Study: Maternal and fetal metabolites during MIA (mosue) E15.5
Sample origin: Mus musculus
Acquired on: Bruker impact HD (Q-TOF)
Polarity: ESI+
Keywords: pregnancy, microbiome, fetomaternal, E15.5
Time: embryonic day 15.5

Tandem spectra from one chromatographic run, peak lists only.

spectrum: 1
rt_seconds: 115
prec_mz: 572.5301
productMz: [194.000, 194.987, 260.105, 371.353, 378.927, 475.323, 478.584, 526.408, 526.503, 527.013, 527.517, 539.507, 547.030, 565.955]
ab: [0.069, 0.071, 0.069, 0.083, 0.073, 0.071, 0.069, 0.081, 1.000, 0.367, 0.109, 0.142, 0.104, 0.100]

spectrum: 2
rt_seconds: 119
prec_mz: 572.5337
productMz: [149.012, 169.104, 176.911, 247.934, 358.002, 372.898, 414.767, 433.977, 436.838, 526.499, 527.010, 527.516, 527.818, 535.515]
ab: [0.165, 0.107, 0.091, 0.110, 0.094, 0.091, 0.091, 0.104, 0.104, 1.000, 0.259, 0.107, 0.113, 0.162]

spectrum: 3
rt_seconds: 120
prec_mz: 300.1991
productMz: [92.050, 123.078, 123.118, 143.092, 145.051, 184.134, 185.032, 193.142, 201.091, 202.106, 216.124, 226.156, 279.242, 300.201]
ab: [0.090, 0.100, 0.290, 0.277, 0.072, 0.103, 0.072, 0.480, 0.081, 0.090, 0.109, 0.084, 0.128, 1.000]

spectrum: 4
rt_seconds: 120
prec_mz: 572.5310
productMz: [149.012, 167.026, 297.046, 339.233, 346.056, 361.092, 387.069, 399.232, 402.831, 526.505, 527.014, 533.514, 536.017, 547.010]
ab: [0.166, 0.222, 0.150, 0.101, 0.101, 0.098, 0.101, 0.088, 0.101, 1.000, 0.140, 0.117, 0.124, 0.114]

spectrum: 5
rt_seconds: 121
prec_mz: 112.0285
productMz: [87.974, 88.023, 89.003, 93.020, 97.028, 99.033, 101.082, 108.019, 109.024, 112.028]
ab: [0.147, 0.453, 0.111, 0.507, 0.378, 0.204, 0.058, 0.111, 0.178, 1.000]

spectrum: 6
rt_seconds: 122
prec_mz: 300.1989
productMz: [84.081, 102.092, 123.121, 124.127, 141.106, 172.103, 178.095, 193.104, 193.139, 202.112, 216.118, 256.897, 261.006, 300.200]
ab: [0.042, 0.039, 0.062, 0.038, 0.038, 0.043, 0.046, 0.127, 0.408, 0.173, 0.070, 0.039, 0.044, 1.000]

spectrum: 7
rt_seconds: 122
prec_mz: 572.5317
productMz: [86.972, 141.103, 246.924, 250.908, 364.276, 415.490, 442.729, 451.499, 508.514, 526.331, 526.509, 527.015, 536.036, 565.954]
ab: [0.104, 0.097, 0.104, 0.123, 0.120, 0.101, 0.120, 0.126, 0.120, 0.094, 1.000, 0.195, 0.132, 0.189]

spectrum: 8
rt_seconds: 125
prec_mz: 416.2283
productMz: [123.104, 179.991, 184.981, 191.068, 197.104, 202.107, 203.107, 216.128, 220.975, 272.969, 285.163, 323.946, 329.835, 416.230]
ab: [0.147, 0.138, 0.133, 0.151, 0.128, 0.449, 0.202, 0.248, 0.161, 0.161, 0.161, 0.133, 0.183, 1.000]

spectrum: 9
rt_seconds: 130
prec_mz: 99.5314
productMz: [74.974, 77.998, 79.016, 87.002, 88.019, 96.010, 96.124, 97.022]
ab: [0.162, 0.387, 0.243, 0.450, 0.306, 1.000, 0.108, 0.216]

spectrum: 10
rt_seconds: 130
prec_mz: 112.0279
productMz: [88.005, 88.023, 90.016, 97.011, 97.024, 98.002, 98.021, 99.017, 103.025, 106.029, 107.012, 107.031, 112.027]
ab: [0.112, 0.432, 0.108, 0.143, 0.154, 0.089, 0.158, 0.174, 0.108, 0.096, 0.066, 0.104, 1.000]

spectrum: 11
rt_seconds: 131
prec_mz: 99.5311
productMz: [87.004, 88.003, 96.009, 97.030]
ab: [0.613, 0.252, 1.000, 0.200]

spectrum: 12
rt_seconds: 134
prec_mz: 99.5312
productMz: [87.004, 88.022, 96.008, 97.008, 97.030, 98.016]
ab: [0.794, 0.306, 1.000, 0.144, 0.158, 0.120]

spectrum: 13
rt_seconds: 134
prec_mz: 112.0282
productMz: [79.020, 88.024, 90.015, 93.018, 97.029, 99.016, 106.016, 107.020, 112.029]
ab: [0.153, 0.166, 0.084, 0.150, 0.156, 0.161, 0.061, 0.074, 1.000]

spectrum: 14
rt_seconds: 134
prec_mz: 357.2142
productMz: [143.097, 159.050, 197.148, 202.107, 216.123, 250.104, 250.155, 260.991, 268.172, 302.955, 310.984, 331.022, 355.237, 357.213]
ab: [0.162, 0.088, 0.096, 0.203, 0.368, 0.088, 0.376, 0.091, 0.096, 0.104, 0.082, 0.096, 0.099, 1.000]

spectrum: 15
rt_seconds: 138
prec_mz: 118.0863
productMz: [98.022, 118.085]
ab: [0.137, 1.000]

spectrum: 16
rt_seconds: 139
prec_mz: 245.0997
productMz: [105.034, 163.050, 166.979, 167.001, 202.998, 203.008, 210.860, 223.007, 245.102]
ab: [0.069, 0.077, 0.089, 0.049, 0.069, 0.121, 0.069, 0.089, 1.000]

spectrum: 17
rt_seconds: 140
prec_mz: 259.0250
productMz: [112.991, 149.013, 167.022, 168.024, 198.957, 202.997, 214.949, 223.048, 234.938, 235.993, 237.103, 239.056, 257.054, 259.028]
ab: [0.111, 0.243, 0.198, 0.132, 0.123, 0.420, 0.119, 1.000, 0.103, 0.218, 0.107, 0.115, 0.132, 0.391]

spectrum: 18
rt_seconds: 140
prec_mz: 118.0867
productMz: [113.023, 118.086]
ab: [0.147, 1.000]

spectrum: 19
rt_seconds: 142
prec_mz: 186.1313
productMz: [105.033, 118.946, 123.075, 141.997, 144.048, 145.103, 153.897, 159.089, 161.972, 163.054, 163.115, 165.070, 181.119, 186.133]
ab: [0.103, 0.108, 0.099, 0.103, 0.147, 0.224, 0.086, 0.108, 0.125, 0.099, 1.000, 0.168, 0.099, 0.194]

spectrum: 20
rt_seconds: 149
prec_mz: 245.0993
productMz: [112.029, 116.069, 149.009, 167.025, 184.986, 186.934, 189.914, 201.132, 202.998, 214.038, 217.168, 227.026, 239.043, 245.100]
ab: [0.087, 0.068, 0.056, 0.065, 0.164, 0.102, 0.056, 0.102, 0.096, 0.102, 0.186, 0.071, 0.056, 1.000]

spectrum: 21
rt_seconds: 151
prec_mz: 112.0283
productMz: [88.022, 93.021, 97.024, 98.025, 99.019, 100.989, 110.016, 112.028]
ab: [0.108, 0.133, 0.091, 0.088, 0.283, 0.065, 0.091, 1.000]

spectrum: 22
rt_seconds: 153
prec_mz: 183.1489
productMz: [79.025, 81.066, 85.065, 107.030, 131.970, 139.043, 141.960, 154.145, 156.139, 157.141, 159.967, 161.102, 163.013, 183.151]
ab: [0.052, 0.040, 0.040, 0.043, 0.067, 0.042, 0.146, 0.060, 0.668, 0.060, 0.186, 0.043, 0.052, 1.000]

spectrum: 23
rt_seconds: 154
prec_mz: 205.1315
productMz: [84.963, 104.134, 145.927, 159.066, 160.091, 163.937, 163.970, 167.020, 178.117, 179.122, 180.983, 188.970, 196.129, 205.133]
ab: [0.088, 0.049, 0.056, 0.054, 0.049, 0.060, 0.052, 0.101, 0.157, 0.073, 0.045, 0.056, 0.071, 1.000]

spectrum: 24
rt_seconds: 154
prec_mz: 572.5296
productMz: [190.008, 298.920, 348.759, 395.489, 406.871, 411.949, 493.946, 507.488, 526.352, 526.508, 526.764, 527.008, 535.515, 539.496]
ab: [0.110, 0.088, 0.088, 0.148, 0.090, 0.088, 0.088, 0.121, 0.115, 1.000, 0.088, 0.406, 0.131, 0.115]

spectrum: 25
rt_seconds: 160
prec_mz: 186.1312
productMz: [77.007, 117.936, 127.093, 135.086, 143.997, 145.107, 146.107, 149.010, 163.115, 163.214, 172.038, 181.119, 181.948, 186.131]
ab: [0.109, 0.099, 0.139, 0.099, 0.095, 0.133, 0.105, 0.085, 0.820, 0.129, 0.071, 0.255, 0.078, 1.000]

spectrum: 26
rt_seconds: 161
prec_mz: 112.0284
productMz: [79.020, 81.010, 88.024, 90.021, 93.019, 97.024, 99.019, 100.005, 107.012, 108.892, 112.029]
ab: [0.093, 0.089, 0.476, 0.133, 0.657, 0.218, 0.286, 0.093, 0.101, 0.052, 1.000]

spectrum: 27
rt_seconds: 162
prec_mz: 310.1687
productMz: [79.022, 115.037, 138.020, 149.010, 150.047, 153.089, 180.037, 193.123, 198.045, 208.967, 213.047, 227.749, 244.919, 291.031]
ab: [0.146, 0.127, 1.000, 0.191, 0.132, 0.146, 0.227, 0.123, 0.450, 0.146, 0.159, 0.173, 0.164, 0.191]

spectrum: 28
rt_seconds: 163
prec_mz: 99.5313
productMz: [87.002, 96.010, 96.065]
ab: [1.000, 0.465, 0.122]

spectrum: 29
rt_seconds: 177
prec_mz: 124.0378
productMz: [84.957, 88.024, 93.019, 97.030, 100.032, 108.956, 109.027, 113.023, 114.026, 124.040]
ab: [0.055, 0.090, 0.121, 0.118, 0.138, 0.086, 0.114, 0.121, 0.093, 1.000]

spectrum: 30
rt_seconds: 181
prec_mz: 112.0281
productMz: [81.010, 88.021, 88.895, 90.945, 93.021, 99.068, 102.026, 106.032, 107.024, 109.021, 110.010, 112.028]
ab: [0.081, 0.128, 0.049, 0.023, 0.430, 0.023, 0.041, 0.090, 0.055, 0.038, 0.043, 1.000]

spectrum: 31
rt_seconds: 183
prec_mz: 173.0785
productMz: [90.908, 149.940, 150.015, 153.956, 162.886, 167.955, 168.023, 173.078]
ab: [0.019, 0.044, 0.109, 0.015, 0.008, 0.018, 0.023, 1.000]

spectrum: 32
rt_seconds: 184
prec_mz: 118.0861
productMz: [76.932, 118.086]
ab: [0.096, 1.000]

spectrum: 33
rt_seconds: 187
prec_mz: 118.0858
productMz: [106.995, 118.086]
ab: [0.088, 1.000]

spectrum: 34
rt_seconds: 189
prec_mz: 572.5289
productMz: [182.030, 203.118, 223.038, 258.977, 401.011, 404.838, 421.405, 526.513, 526.572, 534.486, 540.015, 543.491, 569.814, 570.981]
ab: [0.165, 0.112, 0.112, 0.153, 0.116, 0.145, 0.128, 1.000, 0.174, 0.124, 0.124, 0.116, 0.215, 0.223]

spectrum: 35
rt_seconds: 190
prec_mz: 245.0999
productMz: [149.017, 167.022, 184.992, 191.142, 209.019, 214.996, 226.224, 241.020, 245.101]
ab: [0.101, 0.120, 0.152, 0.092, 0.138, 0.138, 0.083, 0.069, 1.000]

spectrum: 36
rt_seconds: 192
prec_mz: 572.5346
productMz: [130.996, 149.012, 219.061, 320.008, 393.075, 442.908, 455.944, 465.185, 467.822, 470.945, 526.510, 528.015, 536.032, 565.973]
ab: [0.132, 0.218, 0.132, 0.173, 0.148, 0.206, 0.136, 0.144, 0.132, 0.123, 1.000, 0.123, 0.165, 0.144]

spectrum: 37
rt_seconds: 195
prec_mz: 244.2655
productMz: [125.032, 126.033, 131.977, 135.077, 163.988, 167.028, 171.099, 175.983, 180.999, 184.989, 203.007, 209.096, 241.957, 244.262]
ab: [0.060, 0.085, 0.066, 0.068, 0.079, 0.098, 0.087, 0.098, 0.057, 0.150, 0.142, 0.074, 0.087, 1.000]

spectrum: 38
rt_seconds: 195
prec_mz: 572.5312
productMz: [149.019, 155.044, 198.046, 207.057, 267.968, 376.735, 410.855, 430.179, 443.084, 451.510, 456.887, 503.170, 526.511, 527.011]
ab: [0.445, 0.195, 0.144, 0.140, 0.140, 0.144, 0.140, 0.140, 0.174, 0.246, 0.148, 0.153, 1.000, 0.644]

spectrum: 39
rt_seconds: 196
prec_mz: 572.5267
productMz: [131.000, 134.999, 188.001, 188.956, 223.050, 289.216, 433.027, 462.988, 504.414, 526.500, 527.018, 527.100, 541.488, 543.489]
ab: [0.402, 0.187, 0.164, 0.146, 0.173, 0.146, 0.146, 0.173, 0.228, 1.000, 0.219, 0.146, 0.160, 0.146]

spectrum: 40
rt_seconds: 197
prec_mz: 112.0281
productMz: [88.952, 93.020, 97.004, 98.945, 99.019, 100.032, 106.014, 106.996, 107.123, 112.028]
ab: [0.260, 0.199, 0.233, 0.089, 0.199, 0.219, 0.425, 0.137, 0.096, 1.000]

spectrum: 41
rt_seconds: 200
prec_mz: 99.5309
productMz: [78.004, 79.017, 87.004, 88.022, 90.002, 95.990, 96.010]
ab: [0.311, 0.359, 1.000, 0.301, 0.330, 0.320, 0.602]

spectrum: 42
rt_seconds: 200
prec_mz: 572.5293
productMz: [86.097, 164.983, 203.103, 217.066, 224.985, 267.220, 275.075, 299.930, 350.170, 526.461, 526.504, 527.005, 529.008, 548.995]
ab: [0.386, 0.138, 0.143, 0.195, 0.190, 0.138, 0.157, 0.157, 0.162, 0.181, 1.000, 0.248, 0.181, 0.233]

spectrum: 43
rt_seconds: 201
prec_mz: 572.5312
productMz: [100.989, 120.079, 185.982, 395.486, 399.260, 424.483, 447.752, 500.796, 526.510, 527.004, 527.506, 528.486, 565.965, 566.933]
ab: [0.115, 0.123, 0.115, 0.196, 0.166, 0.136, 0.149, 0.119, 0.796, 1.000, 0.145, 0.119, 0.119, 0.145]

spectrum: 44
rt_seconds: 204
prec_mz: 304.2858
productMz: [88.074, 97.066, 115.996, 116.066, 118.088, 193.142, 256.263, 257.272, 268.013, 286.273, 288.023, 302.235, 302.267, 304.287]
ab: [0.040, 0.045, 0.042, 0.040, 0.096, 0.062, 0.086, 0.100, 0.043, 0.052, 0.039, 0.071, 0.085, 1.000]

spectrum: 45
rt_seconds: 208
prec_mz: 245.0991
productMz: [84.961, 149.014, 166.980, 167.092, 170.977, 187.035, 204.996, 226.254]
ab: [0.271, 1.000, 0.357, 0.586, 0.400, 0.271, 0.314, 0.171]

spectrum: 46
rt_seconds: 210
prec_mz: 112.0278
productMz: [79.018, 87.992, 88.024, 93.019, 97.027, 98.990, 99.014, 100.012, 100.030, 101.011, 101.029, 107.034, 109.018, 112.027]
ab: [0.091, 0.067, 0.379, 0.283, 0.214, 0.069, 0.098, 0.071, 0.071, 0.058, 0.125, 0.071, 0.071, 1.000]

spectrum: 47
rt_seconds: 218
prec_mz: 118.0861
productMz: [117.508, 118.087]
ab: [0.068, 1.000]

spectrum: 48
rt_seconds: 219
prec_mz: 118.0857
productMz: [94.942, 118.085]
ab: [0.052, 1.000]

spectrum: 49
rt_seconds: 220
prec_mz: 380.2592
productMz: [131.001, 210.222, 222.047, 230.925, 236.989, 247.241, 264.268, 265.271, 267.327, 293.933, 295.938, 341.940, 373.133, 380.257]
ab: [0.136, 0.082, 0.121, 0.088, 0.088, 0.188, 1.000, 0.146, 0.082, 0.112, 0.082, 0.118, 0.088, 0.236]

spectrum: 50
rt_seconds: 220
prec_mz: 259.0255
productMz: [149.012, 166.980, 167.020, 184.901, 184.965, 184.987, 186.005, 186.997, 202.999, 205.001, 211.095, 215.129, 223.051, 259.022]
ab: [0.382, 0.174, 0.340, 0.135, 0.313, 0.583, 0.139, 0.143, 0.274, 0.124, 0.127, 0.124, 1.000, 0.575]

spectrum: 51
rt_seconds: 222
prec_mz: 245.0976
productMz: [90.977, 131.002, 167.026, 169.053, 180.970, 183.174, 185.024, 186.916, 191.021, 203.002, 217.170, 218.124, 235.025, 245.098]
ab: [0.087, 0.122, 0.140, 0.114, 0.083, 0.148, 0.162, 0.083, 0.127, 0.131, 0.096, 0.135, 0.105, 1.000]

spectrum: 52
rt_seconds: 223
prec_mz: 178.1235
productMz: [82.982, 106.989, 119.055, 131.009, 149.013, 155.027, 156.042, 167.019, 168.024, 175.006, 178.124]
ab: [0.129, 0.129, 0.144, 0.149, 0.188, 0.193, 0.139, 0.337, 0.144, 0.208, 1.000]

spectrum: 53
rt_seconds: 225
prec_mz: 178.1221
productMz: [91.058, 101.004, 119.048, 131.002, 136.991, 137.018, 149.059, 155.035, 157.013, 160.089, 167.029, 171.946, 178.124]
ab: [0.133, 0.050, 0.067, 0.104, 0.133, 0.096, 0.075, 0.150, 0.121, 0.117, 0.279, 0.125, 1.000]

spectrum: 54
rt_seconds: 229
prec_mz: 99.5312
productMz: [87.003, 88.023, 95.010, 96.011, 97.010, 97.028, 98.017]
ab: [0.324, 0.108, 0.092, 1.000, 0.212, 0.132, 0.124]

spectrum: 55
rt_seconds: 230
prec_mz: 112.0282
productMz: [75.011, 79.021, 84.016, 88.027, 93.020, 97.027, 112.028]
ab: [0.051, 0.059, 0.173, 0.077, 0.293, 0.082, 1.000]

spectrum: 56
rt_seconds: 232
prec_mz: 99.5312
productMz: [87.006, 90.949, 96.010, 97.008]
ab: [0.631, 0.216, 1.000, 0.243]

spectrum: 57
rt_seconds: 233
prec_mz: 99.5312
productMz: [87.003, 88.007, 88.024, 96.013, 97.027, 98.019]
ab: [1.000, 0.302, 0.616, 0.442, 0.791, 0.314]

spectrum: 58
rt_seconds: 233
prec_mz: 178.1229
productMz: [97.990, 98.974, 101.005, 118.999, 119.051, 125.021, 131.000, 147.003, 149.013, 161.995, 167.027, 175.113, 178.124]
ab: [0.143, 0.096, 0.259, 0.066, 0.083, 0.123, 0.176, 0.106, 0.332, 0.140, 0.123, 0.093, 1.000]

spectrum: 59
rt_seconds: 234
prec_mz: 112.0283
productMz: [75.005, 79.018, 84.015, 88.003, 88.022, 93.015, 97.011, 97.027, 98.007, 99.019, 103.030, 106.027, 109.017, 112.028]
ab: [0.079, 0.099, 0.094, 0.079, 0.252, 0.109, 0.173, 0.136, 0.101, 0.326, 0.096, 0.109, 0.077, 1.000]

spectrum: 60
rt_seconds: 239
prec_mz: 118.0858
productMz: [97.023, 98.986, 100.075, 112.957, 118.088]
ab: [0.095, 0.054, 0.074, 0.060, 1.000]

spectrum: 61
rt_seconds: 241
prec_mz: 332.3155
productMz: [153.034, 159.030, 177.021, 206.047, 209.080, 211.078, 237.010, 240.946, 253.977, 284.295, 314.064, 314.308, 330.039, 332.317]
ab: [0.064, 0.058, 0.062, 0.049, 0.087, 0.056, 0.051, 0.076, 0.053, 0.151, 0.060, 0.089, 0.062, 1.000]

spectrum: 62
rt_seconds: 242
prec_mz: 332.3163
productMz: [116.061, 121.013, 124.119, 172.012, 228.044, 249.023, 260.911, 274.112, 281.007, 284.292, 285.302, 308.216, 314.095, 332.317]
ab: [0.078, 0.093, 0.087, 0.090, 0.090, 0.075, 0.103, 0.072, 0.078, 0.249, 0.178, 0.075, 0.103, 1.000]

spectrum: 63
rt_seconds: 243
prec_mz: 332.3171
productMz: [107.972, 137.007, 176.976, 226.111, 246.117, 252.262, 256.008, 265.099, 276.099, 284.295, 288.942, 313.165, 314.304, 332.319]
ab: [0.081, 0.067, 0.067, 0.069, 0.062, 0.059, 0.069, 0.062, 0.096, 0.116, 0.062, 0.067, 0.094, 1.000]

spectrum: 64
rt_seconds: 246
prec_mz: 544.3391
productMz: [184.073, 188.962, 442.483, 469.848, 498.467, 498.499, 499.005, 505.237, 507.499, 508.003, 519.498, 526.514, 531.500, 544.342]
ab: [1.000, 0.048, 0.055, 0.052, 0.084, 0.061, 0.058, 0.066, 0.096, 0.062, 0.110, 0.091, 0.070, 0.713]

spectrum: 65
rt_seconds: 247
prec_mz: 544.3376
productMz: [125.000, 184.073, 437.410, 442.444, 483.247, 499.005, 507.509, 507.911, 508.002, 510.001, 526.509, 527.029, 542.312, 544.344]
ab: [0.130, 1.000, 0.136, 0.099, 0.105, 0.115, 0.378, 0.099, 0.306, 0.146, 0.102, 0.142, 0.139, 0.650]

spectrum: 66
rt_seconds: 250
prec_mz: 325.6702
productMz: [125.000, 136.929, 147.081, 158.042, 167.047, 179.044, 184.062, 185.078, 204.962, 205.019, 228.979, 270.983, 280.152, 289.157]
ab: [0.263, 1.000, 0.382, 0.316, 0.921, 0.434, 0.303, 0.237, 0.276, 0.329, 0.263, 0.290, 0.500, 0.763]

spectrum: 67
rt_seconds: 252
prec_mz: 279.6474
productMz: [86.100, 104.108, 112.989, 136.930, 141.122, 162.122, 176.050, 184.076, 216.979, 233.071, 240.096, 251.087, 253.034, 271.910]
ab: [0.562, 0.438, 0.384, 0.575, 0.411, 0.438, 0.397, 1.000, 0.438, 0.438, 0.452, 0.767, 0.356, 0.644]

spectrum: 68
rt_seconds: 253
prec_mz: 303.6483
productMz: [104.109, 136.930, 146.066, 154.940, 164.150, 190.011, 194.908, 212.239, 213.005, 225.015, 250.004, 256.957, 293.160, 302.107]
ab: [0.322, 0.322, 0.345, 0.322, 0.286, 0.286, 0.310, 1.000, 0.286, 0.262, 0.393, 0.345, 0.428, 0.274]

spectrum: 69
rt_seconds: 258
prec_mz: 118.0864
productMz: [107.022, 118.088]
ab: [0.160, 1.000]

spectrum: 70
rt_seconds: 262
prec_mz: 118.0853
productMz: [91.964, 118.086]
ab: [0.093, 1.000]

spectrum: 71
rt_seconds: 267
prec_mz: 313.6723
productMz: [78.899, 104.107, 112.993, 131.004, 149.014, 162.949, 184.076, 196.932, 240.099, 268.149, 272.131, 277.155, 286.164, 313.674]
ab: [0.093, 0.192, 0.121, 0.124, 0.114, 0.131, 0.174, 0.104, 0.207, 0.247, 0.101, 0.247, 0.301, 1.000]

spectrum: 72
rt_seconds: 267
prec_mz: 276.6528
productMz: [109.093, 143.041, 167.030, 180.009, 198.969, 210.969, 215.002, 219.135, 248.926, 256.269, 258.041, 268.155, 272.137, 274.010]
ab: [0.711, 0.711, 1.000, 0.816, 0.790, 0.579, 0.606, 0.684, 0.790, 0.606, 0.842, 0.790, 0.658, 1.000]

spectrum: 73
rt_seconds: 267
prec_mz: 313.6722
productMz: [104.108, 136.930, 139.030, 158.042, 167.043, 168.026, 180.959, 184.075, 214.940, 222.008, 240.100, 242.973, 277.146, 313.669]
ab: [0.070, 0.119, 0.092, 0.072, 0.108, 0.064, 0.081, 0.140, 0.083, 0.062, 0.092, 0.066, 0.177, 1.000]

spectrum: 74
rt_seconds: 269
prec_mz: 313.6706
productMz: [104.107, 118.920, 149.013, 149.060, 167.023, 184.076, 185.082, 222.952, 243.949, 261.937, 276.890, 277.152, 286.110, 313.673]
ab: [0.165, 0.135, 0.258, 0.173, 0.177, 0.450, 0.127, 0.112, 0.181, 0.112, 0.119, 0.312, 0.115, 1.000]

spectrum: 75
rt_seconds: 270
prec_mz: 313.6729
productMz: [85.106, 149.062, 158.047, 162.943, 184.076, 198.965, 249.019, 253.006, 259.965, 266.142, 267.870, 277.153, 286.161, 313.669]
ab: [0.136, 0.296, 0.132, 0.105, 0.132, 0.157, 0.125, 0.136, 0.129, 0.112, 0.115, 0.383, 0.192, 1.000]

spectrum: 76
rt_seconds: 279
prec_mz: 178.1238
productMz: [97.988, 101.002, 119.059, 131.003, 150.012, 151.010, 152.960, 155.967, 159.006, 159.971, 161.077, 178.124]
ab: [0.071, 0.138, 0.110, 0.134, 0.083, 0.079, 0.071, 0.055, 0.075, 0.091, 0.087, 1.000]

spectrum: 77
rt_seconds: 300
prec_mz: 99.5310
productMz: [87.004, 88.023, 90.946, 96.009, 97.010, 97.027]
ab: [0.567, 0.143, 0.111, 1.000, 0.171, 0.175]

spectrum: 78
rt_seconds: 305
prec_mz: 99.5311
productMz: [79.016, 87.007, 90.950, 96.009]
ab: [0.183, 1.000, 0.282, 0.444]

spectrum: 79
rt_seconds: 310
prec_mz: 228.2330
productMz: [90.972, 101.003, 116.103, 136.936, 162.008, 163.943, 173.135, 181.025, 186.185, 191.999, 206.978, 210.954, 216.985, 228.233]
ab: [0.044, 0.054, 0.049, 0.054, 0.056, 0.054, 0.054, 0.065, 0.056, 0.065, 0.051, 0.047, 0.056, 1.000]

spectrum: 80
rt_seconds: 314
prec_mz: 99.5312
productMz: [77.999, 87.003, 97.032]
ab: [0.448, 1.000, 0.569]

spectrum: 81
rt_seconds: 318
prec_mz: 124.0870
productMz: [83.062, 100.947, 113.964, 124.087]
ab: [0.071, 0.095, 0.095, 1.000]

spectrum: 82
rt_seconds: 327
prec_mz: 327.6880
productMz: [77.009, 135.973, 152.040, 158.045, 184.073, 210.975, 228.987, 244.934, 252.301, 273.017, 282.019, 291.172, 300.171, 327.688]
ab: [0.128, 0.096, 0.119, 0.144, 0.327, 0.135, 0.144, 0.099, 0.103, 0.106, 0.112, 0.394, 0.141, 1.000]

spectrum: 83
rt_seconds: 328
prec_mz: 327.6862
productMz: [112.994, 118.924, 145.019, 184.079, 191.028, 216.989, 240.114, 240.843, 288.131, 291.163, 299.677, 310.127, 310.318, 327.688]
ab: [0.150, 0.121, 0.135, 0.377, 0.159, 0.116, 0.179, 0.135, 0.213, 0.184, 0.266, 0.150, 0.159, 1.000]

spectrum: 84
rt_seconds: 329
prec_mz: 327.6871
productMz: [83.083, 86.100, 153.167, 154.943, 184.075, 198.963, 251.915, 254.994, 257.057, 281.116, 300.156, 300.184, 326.141, 327.688]
ab: [0.210, 0.117, 0.113, 0.165, 0.169, 0.129, 0.133, 0.113, 0.121, 0.117, 0.133, 0.258, 0.121, 1.000]

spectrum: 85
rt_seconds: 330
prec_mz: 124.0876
productMz: [88.024, 99.022, 100.029, 101.036, 124.086]
ab: [0.094, 0.127, 0.091, 0.105, 1.000]

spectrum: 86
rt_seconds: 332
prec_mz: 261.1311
productMz: [76.957, 111.118, 113.035, 130.889, 131.006, 132.961, 152.997, 166.001, 180.948, 192.936, 203.064, 223.056, 228.981, 261.131]
ab: [0.183, 0.130, 0.094, 0.094, 0.103, 0.116, 0.107, 0.103, 0.098, 0.125, 0.107, 0.094, 0.116, 1.000]

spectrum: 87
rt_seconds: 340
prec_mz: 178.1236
productMz: [91.054, 105.002, 118.086, 126.034, 149.007, 153.943, 153.997, 158.963, 159.005, 167.023, 175.000, 178.122]
ab: [0.055, 0.102, 0.071, 0.118, 0.125, 0.078, 0.177, 0.090, 0.118, 0.133, 0.125, 1.000]

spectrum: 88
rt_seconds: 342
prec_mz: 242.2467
productMz: [125.031, 152.027, 164.928, 180.985, 188.011, 188.961, 198.990, 199.167, 223.022, 228.944, 242.244]
ab: [0.098, 0.107, 0.047, 0.120, 0.188, 0.077, 0.111, 0.124, 0.090, 0.167, 1.000]

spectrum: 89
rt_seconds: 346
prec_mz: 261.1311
productMz: [134.979, 142.945, 162.031, 168.015, 184.992, 187.028, 192.945, 201.013, 201.086, 204.992, 220.992, 222.951, 261.128]
ab: [0.073, 0.092, 0.056, 0.059, 0.069, 0.063, 0.069, 0.102, 0.073, 0.076, 0.112, 0.122, 1.000]

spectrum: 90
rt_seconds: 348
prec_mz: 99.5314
productMz: [87.006, 96.008, 97.030]
ab: [1.000, 0.183, 0.350]

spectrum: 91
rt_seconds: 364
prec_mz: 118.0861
productMz: [116.974, 117.010, 117.064, 118.086]
ab: [0.088, 0.110, 0.051, 1.000]
